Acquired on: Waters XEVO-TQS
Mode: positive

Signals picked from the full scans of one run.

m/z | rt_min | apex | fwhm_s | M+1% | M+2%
337.060 | 14.49 | 1.3e6 | 57 | - | -
337.124 | 14.49 | 1.3e6 | 70 | - | -
165.170 | 14.49 | 1.2e6 | 28 | - | -
333.667 | 14.49 | 9.7e5 | 22 | - | -
141.097 | 14.49 | 8.7e5 | 28 | - | -
505.800 | 14.49 | 8.1e5 | 28 | - | -
359.146 | 14.54 | 1.9e6 | 22 | - | -
144.811 | 14.54 | 1.1e6 | 28 | - | -
422.712 | 14.59 | 1.1e6 | 73 | - | -
564.370 | 14.59 | 1.0e6 | 41 | - | -
200.061 | 14.59 | 9.9e5 | 25 | - | -
97.689 | 14.59 | 7.0e5 | 28 | - | -
162.097 | 14.64 | 2.0e6 | 57 | - | -
161.777 | 14.64 | 1.2e6 | 60 | - | -
338.533 | 14.64 | 9.2e5 | 41 | - | -
182.199 | 14.64 | 9.0e5 | 57 | - | -
359.018 | 14.70 | 2.2e6 | 60 | - | -
338.404 | 14.70 | 1.3e6 | 60 | - | -
338.340 | 14.70 | 1.3e6 | 28 | - | -
338.148 | 14.70 | 1.2e6 | 32 | - | -
97.817 | 14.70 | 1.1e6 | 22 | - | -
359.274 | 14.70 | 1.0e6 | 22 | - | -
198.717 | 14.75 | 1.7e6 | 38 | - | -
338.276 | 14.75 | 1.0e6 | 47 | - | -
138.985 | 14.80 | 1.6e6 | 22 | - | -
303.708 | 14.80 | 1.5e6 | 32 | - | -
493.126 | 14.80 | 1.0e6 | 35 | - | -
149.164 | 14.80 | 8.8e5 | 32 | - | -
304.924 | 14.85 | 1.5e6 | 32 | - | -
182.135 | 14.85 | 1.3e6 | 28 | - | -
144.747 | 14.85 | 8.8e5 | 19 | - | -
361.322 | 14.91 | 2.1e6 | 25 | - | -
361.258 | 14.91 | 1.4e6 | 60 | - | -
337.188 | 14.91 | 1.4e6 | 47 | - | -
118.881 | 14.91 | 1.0e6 | 76 | - | -
321.056 | 14.91 | 8.9e5 | 32 | - | -
338.020 | 14.96 | 1.7e6 | 63 | - | -
338.212 | 14.96 | 1.4e6 | 51 | - | -
333.603 | 14.96 | 1.4e6 | 70 | - | -
367.083 | 14.96 | 1.1e6 | 66 | - | -
